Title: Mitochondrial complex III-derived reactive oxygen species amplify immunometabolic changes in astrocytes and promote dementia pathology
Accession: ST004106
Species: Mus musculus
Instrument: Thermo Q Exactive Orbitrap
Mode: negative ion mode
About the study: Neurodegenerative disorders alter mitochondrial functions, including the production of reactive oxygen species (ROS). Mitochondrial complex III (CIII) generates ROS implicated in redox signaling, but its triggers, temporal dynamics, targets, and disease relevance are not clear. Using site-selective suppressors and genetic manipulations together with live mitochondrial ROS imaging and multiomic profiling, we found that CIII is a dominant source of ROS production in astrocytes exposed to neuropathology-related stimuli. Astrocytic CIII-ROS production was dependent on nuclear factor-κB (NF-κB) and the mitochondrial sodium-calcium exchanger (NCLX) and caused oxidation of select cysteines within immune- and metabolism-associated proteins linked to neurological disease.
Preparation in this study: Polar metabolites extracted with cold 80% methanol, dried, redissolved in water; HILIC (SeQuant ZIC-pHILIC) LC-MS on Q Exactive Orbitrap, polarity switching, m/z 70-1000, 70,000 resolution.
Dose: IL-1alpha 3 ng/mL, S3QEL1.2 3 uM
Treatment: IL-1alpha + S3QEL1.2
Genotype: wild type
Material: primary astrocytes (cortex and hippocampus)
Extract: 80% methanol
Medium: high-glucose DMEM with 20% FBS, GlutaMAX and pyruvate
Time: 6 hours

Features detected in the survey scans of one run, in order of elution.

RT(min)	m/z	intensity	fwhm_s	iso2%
13.88	490.938	7.5e4	11	-
13.88	143.108	7.0e4	293	-
13.88	377.013	6.0e4	13	-
13.88	492.069	5.2e4	23	-
13.88	127.004	5.0e4	8	-
13.88	92.747	3.7e4	10	-
13.88	502.876	3.3e4	14	-
13.88	130.014	3.1e4	105	-
13.88	524.842	3.1e4	10	-
13.90	306.908	4.1e5	24	-
13.90	402.921	3.6e5	18	-
13.90	404.885	1.9e5	23	-
13.90	340.940	1.2e5	31	-
13.90	500.900	1.2e5	18	-
13.90	282.954	1.1e5	14	-
13.90	184.997	6.9e4	25	-
13.90	368.925	6.4e4	26	-
13.90	424.903	5.5e4	19	-
13.90	620.858	3.9e4	13	-
13.90	382.887	3.8e4	14	-
13.90	143.046	3.5e4	261	-
13.92	261.007	1.5e5	24	-
13.92	118.999	1.1e5	18	-
13.92	522.881	6.5e4	15	-
13.92	445.004	6.2e4	14	-
13.92	502.860	6.1e4	15	-
13.94	149.009	1.5e5	14	-
13.94	287.963	6.4e4	20	-
13.94	418.895	3.0e4	13	-
13.97	288.959	2.0e5	26	-
13.99	219.562	4.2e5	16	-
13.99	440.132	2.4e5	14	-
13.99	626.125	1.3e5	14	-
13.99	489.076	1.2e5	13	-
13.99	290.948	1.2e5	23	-
13.99	306.999	4.9e4	14	-
14.01	259.013	4.1e5	25	-
14.01	296.895	3.2e4	22	-
14.03	303.083	3.1e5	13	-
14.03	236.023	2.1e5	13	-
